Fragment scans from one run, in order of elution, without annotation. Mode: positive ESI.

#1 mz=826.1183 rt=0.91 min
188.0710 24
189.0729 2
205.0965 11
206.0979 4
621.9313 3
622.0288 100
623.0324 10
624.0309 2

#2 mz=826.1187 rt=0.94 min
188.0710 22
189.0733 7
205.0971 13
206.1007 3
540.0061 2
622.0302 100
623.0330 15
624.0549 3

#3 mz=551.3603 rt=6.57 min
109.0758 8
126.1012 6
153.0646 6
170.0923 37
184.0729 7
197.1394 15
224.1029 9
241.1293 69
242.1314 11
551.3594 100

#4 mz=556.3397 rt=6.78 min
104.1087 15
131.0837 6
140.0699 6
155.0101 9
184.0723 100
185.0757 7
383.1710 5
519.1607 12
520.1653 6
556.3409 14

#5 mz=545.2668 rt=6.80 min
104.1072 15
184.0724 70
367.1934 42
385.2739 19
503.1883 100
504.1897 34
505.2342 87
506.2342 12
521.1975 54
522.1984 15

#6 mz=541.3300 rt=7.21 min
104.1061 33
105.1131 5
146.9807 10
184.0717 10
339.2901 13
485.2623 100
486.2684 11
504.3404 7
505.3496 4
541.3301 6

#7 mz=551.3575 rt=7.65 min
155.0113 4
184.0727 72
185.0769 7
367.3212 20
368.3223 4
551.3560 100

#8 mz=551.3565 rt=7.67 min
86.0970 3
104.1063 3
184.0734 76
185.0777 4
367.3193 5
551.3549 100

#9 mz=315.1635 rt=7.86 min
97.9649 3
115.9807 3
146.9946 5
149.0571 4
155.0389 3
189.0419 4
203.0591 6
215.0633 5
243.0921 5
315.1628 100

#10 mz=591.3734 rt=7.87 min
315.1626 100
316.1677 20
333.1732 31
334.1757 6

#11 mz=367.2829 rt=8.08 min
309.2775 12
367.2831 100

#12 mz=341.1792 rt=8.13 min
146.9971 3
183.0348 3
189.0411 3
201.0425 3
202.0478 4
211.0654 6
223.0647 3
229.0734 5
241.0760 5
341.1787 100

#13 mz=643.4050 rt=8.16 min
341.1792 100
342.1826 23
343.1855 3
359.1891 11
360.1934 3

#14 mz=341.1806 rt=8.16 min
141.0222 3
183.0346 4
189.0452 3
201.0422 4
202.0516 3
211.0629 3
229.0760 4
241.0750 5
251.0963 4
341.1788 100

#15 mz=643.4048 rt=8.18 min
341.1791 100
342.1819 21
343.1833 4
359.1898 11
360.1944 2

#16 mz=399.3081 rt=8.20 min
175.0144 10
231.0788 8
341.1777 11
399.3080 100

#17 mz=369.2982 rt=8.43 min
105.0022 5
123.0121 4
207.1394 4
209.0491 4
228.0692 4
267.0935 4
329.2467 16
330.2529 6
367.1942 100
369.2977 60

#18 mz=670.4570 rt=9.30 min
184.0724 13
667.4042 7
668.4099 4
670.4575 100

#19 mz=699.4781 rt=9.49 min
184.0725 12
699.4778 100

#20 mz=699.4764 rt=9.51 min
184.0741 9
699.4797 100

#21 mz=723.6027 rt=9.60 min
184.0734 26
185.0756 3
723.6019 100

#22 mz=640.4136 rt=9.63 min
87.0458 4
171.0133 4
617.4125 9
617.9027 5
640.4098 100

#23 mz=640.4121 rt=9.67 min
617.4142 6
640.4092 100

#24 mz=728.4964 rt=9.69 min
184.0730 17
339.2911 7
728.4990 100

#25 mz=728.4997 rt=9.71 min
117.0919 2
184.0733 18
339.2947 3
505.3376 2
728.4980 100

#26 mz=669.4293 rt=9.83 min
184.0734 26
264.2708 4
646.4276 6
646.9338 8
667.4117 15
669.4306 100

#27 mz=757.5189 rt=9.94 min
117.0909 1
184.0729 19
186.1239 1
447.2948 1
563.3726 1
621.4282 1
679.4664 1
755.4568 5
757.5208 100

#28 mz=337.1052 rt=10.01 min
88.0772 100
184.0750 67
264.2663 21
337.1019 22

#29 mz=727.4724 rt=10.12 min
184.0735 4
299.2591 3
339.2885 3
583.4759 5
584.4698 4
585.4834 2
704.4697 5
704.9768 4
705.4675 3
727.4717 100

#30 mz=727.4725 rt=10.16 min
184.0726 8
475.2844 2
583.4694 2
704.4712 3
704.9832 2
705.4869 3
725.4290 2
727.4729 100

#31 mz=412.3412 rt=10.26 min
86.0978 6
125.0017 12
184.0723 100
185.0763 8
410.4746 56

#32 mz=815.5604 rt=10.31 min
184.0729 36
185.0758 3
447.2894 2
505.3385 3
673.5209 8
674.5231 5
675.5240 2
737.5192 2
813.6896 2
815.5632 100

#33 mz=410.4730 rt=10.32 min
86.0967 4
111.1166 2
124.9993 4
184.0731 60
185.0762 2
186.2201 2
410.4735 100

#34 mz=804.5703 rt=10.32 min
117.0919 7
175.1327 9
184.0733 100
389.2525 7
447.2936 11
505.3382 12
563.3806 8
621.4163 9
679.4662 6
737.5067 7

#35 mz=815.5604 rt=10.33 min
184.0731 32
185.0737 2
387.2879 2
447.2933 2
563.3784 2
671.5081 1
673.5184 12
674.5204 4
675.5320 2
815.5612 100

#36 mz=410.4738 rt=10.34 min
125.0015 3
184.0725 40
410.4736 100

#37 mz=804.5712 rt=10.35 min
117.0906 10
175.1326 9
184.0735 100
389.2459 9
447.2957 7
505.3371 13
563.3787 8
621.4193 7
679.4639 8
737.5054 6

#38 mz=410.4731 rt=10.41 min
86.0982 1
124.9992 2
184.0728 30
185.0763 1
186.2229 1
242.2889 1
410.4735 100

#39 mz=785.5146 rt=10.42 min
184.0746 28
200.1215 3
475.2906 3
647.5092 10
648.5059 3
649.4186 2
725.4596 2
762.5154 2
763.0117 3
785.5156 100

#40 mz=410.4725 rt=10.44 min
85.1022 1
86.0952 1
124.9993 3
184.0738 21
185.0784 1
186.2174 3
214.2537 1
242.2848 1
410.4736 100

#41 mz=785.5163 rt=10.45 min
184.0733 24
475.2855 2
533.3285 2
601.4598 2
647.5002 7
725.4515 4
726.4605 2
762.5108 2
763.0203 2
785.5147 100

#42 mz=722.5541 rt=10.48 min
184.0732 37
185.0768 5
581.4344 5
581.4963 27
582.4924 9
719.5030 6
722.5551 100

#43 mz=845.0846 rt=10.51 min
175.1355 2
184.0724 20
185.0763 2
662.5843 9
663.5867 4
700.5386 2
786.5789 8
787.5792 4
843.5684 9
845.0836 100

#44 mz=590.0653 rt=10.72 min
587.5504 11
588.5569 6
590.0667 100

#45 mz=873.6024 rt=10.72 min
184.0727 20
186.1248 2
233.1760 1
389.2521 2
447.2979 2
563.3710 2
693.4880 1
795.5649 1
871.6946 2
873.6038 100

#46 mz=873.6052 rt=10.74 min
184.0726 18
186.1235 2
233.1749 1
505.3302 1
563.3720 1
737.4910 1
795.5438 2
870.6970 1
871.7078 2
873.6041 100

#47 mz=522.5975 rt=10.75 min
190.9023 2
270.3239 2
522.6007 100

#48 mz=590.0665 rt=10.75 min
307.1032 3
467.8151 2
587.5508 6
590.0651 100

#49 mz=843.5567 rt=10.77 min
184.0741 8
533.3317 3
591.3771 2
649.4100 2
662.5834 4
699.5381 16
700.5404 11
701.5436 4
786.5786 3
843.5560 100

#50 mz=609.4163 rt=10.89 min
282.2788 7
606.4232 5
607.5211 17
609.4119 100

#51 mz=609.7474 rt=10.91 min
280.2636 4
309.3230 3
409.2618 4
607.4398 4
607.5271 5
609.7456 100

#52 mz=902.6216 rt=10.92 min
186.1226 2
389.2568 2
719.4944 3
735.4927 10
736.5015 7
737.4999 4
843.4938 3
844.4984 2
873.0707 3
902.6244 100

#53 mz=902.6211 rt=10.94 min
117.0903 2
146.9798 2
447.2907 2
563.3790 2
719.5016 4
735.5045 5
736.5049 3
843.4902 2
872.5797 2
902.6243 100

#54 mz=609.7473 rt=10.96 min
184.0750 2
233.1793 1
389.2576 1
546.0690 1
607.5350 3
609.7464 100

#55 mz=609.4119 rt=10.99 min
117.0878 1
282.3129 1
389.2513 2
409.2641 3
505.3399 2
609.4132 100

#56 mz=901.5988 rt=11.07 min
229.1388 2
475.2872 2
533.3319 2
591.3770 2
707.4457 2
843.5033 3
879.1057 2
899.1243 2
899.6288 2
901.5970 100

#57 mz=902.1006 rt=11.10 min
87.0437 1
200.1208 1
417.2451 2
475.2901 2
533.3314 2
591.3755 2
649.4115 2
707.4584 1
878.6016 1
902.1012 100

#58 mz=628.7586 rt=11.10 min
513.2624 6
585.5367 6
625.3049 5
628.7590 100

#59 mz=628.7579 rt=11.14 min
313.1964 2
380.2457 2
409.2698 2
447.2908 2
625.4028 3
626.3068 2
628.7617 100

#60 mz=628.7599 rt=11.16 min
447.2932 1
563.3787 1
621.4209 2
625.3041 2
626.2983 2
628.7601 100

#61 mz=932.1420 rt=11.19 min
389.2522 1
505.3397 2
563.3774 2
679.4705 2
737.5040 1
787.4974 1
795.5443 2
853.5801 1
930.6211 11
932.1473 100

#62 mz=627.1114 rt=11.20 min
380.2409 11
438.2917 19
447.2909 9
505.3393 14
563.3842 10
623.0314 10
624.0375 100
624.3732 32
625.0436 19
625.3116 13

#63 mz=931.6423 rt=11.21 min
117.0914 2
186.1257 1
206.1407 1
447.2949 2
563.3707 1
564.3757 1
621.4294 2
679.4577 1
911.6263 1
931.6436 100

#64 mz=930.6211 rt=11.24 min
87.0436 4
117.0937 3
175.1344 3
417.2484 3
591.3720 2
707.4537 3
795.5350 3
823.5297 3
928.6567 3
930.6188 100

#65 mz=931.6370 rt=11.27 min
117.0916 1
175.1342 2
200.1211 2
417.2493 2
475.2943 2
591.3637 2
649.4196 1
823.5346 2
929.1490 1
931.6356 100

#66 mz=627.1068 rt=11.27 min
505.3380 8
542.0091 8
560.0208 9
585.5347 10
612.7421 9
613.0732 8
623.3799 9
624.0392 100
624.3849 29
625.3904 13

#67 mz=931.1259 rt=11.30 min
99.0810 1
475.2939 2
533.3279 1
649.4076 2
707.4637 2
765.5067 1
823.5408 2
928.1323 2
928.6403 2
931.1217 100

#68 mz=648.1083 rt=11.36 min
409.2768 3
648.1074 100

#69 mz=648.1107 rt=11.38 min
389.2523 2
447.2886 2
496.3282 3
648.1071 100

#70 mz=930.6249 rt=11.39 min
930.6216 100
931.1187 95

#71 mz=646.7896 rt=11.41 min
409.2663 57
447.2930 100
466.3012 54
496.3326 61
505.3362 77
621.4168 70

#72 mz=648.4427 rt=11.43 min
186.1242 1
380.2471 2
389.2538 1
447.2936 1
467.3102 1
505.3372 1
563.3755 1
621.4224 1
632.4367 1
648.4417 100

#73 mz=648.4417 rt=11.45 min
389.2498 1
409.2694 2
447.2939 1
467.3123 1
563.3795 1
621.4236 1
632.0882 2
632.4306 2
632.7543 1
648.4416 100

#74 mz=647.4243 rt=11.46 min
389.2542 4
409.2670 7
438.2926 6
447.2857 6
467.3067 5
496.3329 5
505.3373 7
632.0898 7
632.4208 10
647.4230 100

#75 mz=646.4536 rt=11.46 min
215.1445 47
380.2500 44
389.2536 46
409.2711 65
438.2890 56
447.3004 54
505.3360 51
632.0934 50
632.4269 100
632.7665 47

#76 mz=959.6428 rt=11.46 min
87.0456 2
157.1211 2
533.3259 2
649.4206 2
679.4587 3
737.5101 2
823.5296 2
939.6269 2
957.6685 4
959.6414 100

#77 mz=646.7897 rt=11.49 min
409.2631 69
438.2878 93
467.3190 74
467.8041 92
496.3299 85
505.3387 74
563.3792 72
632.4261 100
632.7579 99
633.0923 67

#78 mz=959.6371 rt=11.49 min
87.0424 1
175.1344 2
186.1241 1
533.3297 1
707.4589 2
708.4561 1
765.4936 2
823.5334 2
957.1581 2
959.6395 100

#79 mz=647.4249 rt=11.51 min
117.0906 6
389.2563 5
447.2940 5
467.3097 5
525.8558 4
621.4192 4
632.0932 6
632.4211 6
632.7590 4
647.4246 100

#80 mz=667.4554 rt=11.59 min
510.5579 6
648.1119 4
667.4507 100

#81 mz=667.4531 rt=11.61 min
510.5489 3
554.3737 3
651.7703 3
667.4498 100

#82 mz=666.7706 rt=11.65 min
510.5650 4
563.3910 3
651.4310 8
651.7723 4
652.1033 3
652.4422 5
666.7703 100

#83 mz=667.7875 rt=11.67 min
117.0922 1
452.2928 1
467.3105 2
505.3407 1
621.4077 1
651.4399 4
651.7731 2
652.1025 2
652.4519 1
667.7872 100

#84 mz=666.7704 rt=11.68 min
380.2531 2
438.2904 3
467.3082 2
475.2922 2
505.3237 2
510.5671 2
533.3383 3
651.4312 8
651.7701 7
666.7719 100

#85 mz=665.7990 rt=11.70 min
389.2532 41
409.7569 33
417.2493 32
447.2948 40
467.3047 59
651.4320 100
651.7635 91
652.1078 37
652.4381 33
663.4315 35

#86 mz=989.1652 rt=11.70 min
117.0891 2
707.4697 3
986.6879 3
989.1611 100

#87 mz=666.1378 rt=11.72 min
117.0910 79
186.1246 78
389.2498 91
409.2640 62
417.2481 67
423.2649 79
621.4195 59
651.4361 100
651.7639 83
652.0975 59

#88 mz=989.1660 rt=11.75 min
986.6865 3
989.1628 100

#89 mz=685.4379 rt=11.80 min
685.4379 100

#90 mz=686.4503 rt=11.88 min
452.2812 2
481.3061 2
533.3326 2
667.4479 2
670.7834 4
671.1179 8
683.3831 2
683.4370 4
684.4423 2
686.4498 100

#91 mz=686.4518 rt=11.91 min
510.3334 1
533.3257 2
539.8499 2
670.7877 3
671.1143 3
671.4482 5
671.7854 2
683.4683 2
686.4510 100

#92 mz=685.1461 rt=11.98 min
409.2722 39
525.3462 22
559.5082 24
615.5005 100
616.4989 26
670.7698 21
671.1166 41
671.4552 26
671.7780 31
683.4322 35

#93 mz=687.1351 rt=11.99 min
135.0033 1
409.2681 1
409.7733 1
591.3774 1
670.7786 3
671.1271 2
671.4434 2
684.4517 1
685.4386 11
687.1353 100

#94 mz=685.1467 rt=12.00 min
342.2250 50
351.2240 84
380.2490 52
438.3026 75
447.2934 50
583.3788 51
615.5011 100
621.4304 46
671.1199 77
683.4342 99

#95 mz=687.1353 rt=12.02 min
342.2177 1
380.7520 1
409.2628 1
438.2866 2
467.3172 1
525.8504 1
670.7836 1
671.1285 1
685.4348 11
687.1364 100

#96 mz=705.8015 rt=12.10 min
686.4460 5
686.8034 17
687.1436 10
687.4610 8
690.1433 7
690.4472 4
690.8087 8
705.8010 100

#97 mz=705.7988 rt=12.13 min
539.3513 3
686.8073 7
687.1339 6
687.4738 2
690.1339 6
690.4646 5
690.7933 3
705.8011 100

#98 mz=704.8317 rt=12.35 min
135.0025 89
291.2337 89
679.4742 100

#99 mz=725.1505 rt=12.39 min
685.4379 20
686.4420 8
706.1487 18
706.4879 14
706.8220 14
709.4746 9
709.8157 7
725.1468 100

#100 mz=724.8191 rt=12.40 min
685.4435 18
686.4365 9
704.4730 8
706.1531 11
706.4865 24
706.8157 9
709.8128 11
710.1392 10
721.4975 6
724.8132 100

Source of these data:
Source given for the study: food metagenome
MS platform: maXis
Run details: method: C18 reverse phase UHPLC, ESI positive, Bruker maXis impact HD; material: Smelt_raw; extract: ethanol-water (19:1); setting: solid material, frozen
Study: GFOP - Food - Beverage - Data set 1
Tags: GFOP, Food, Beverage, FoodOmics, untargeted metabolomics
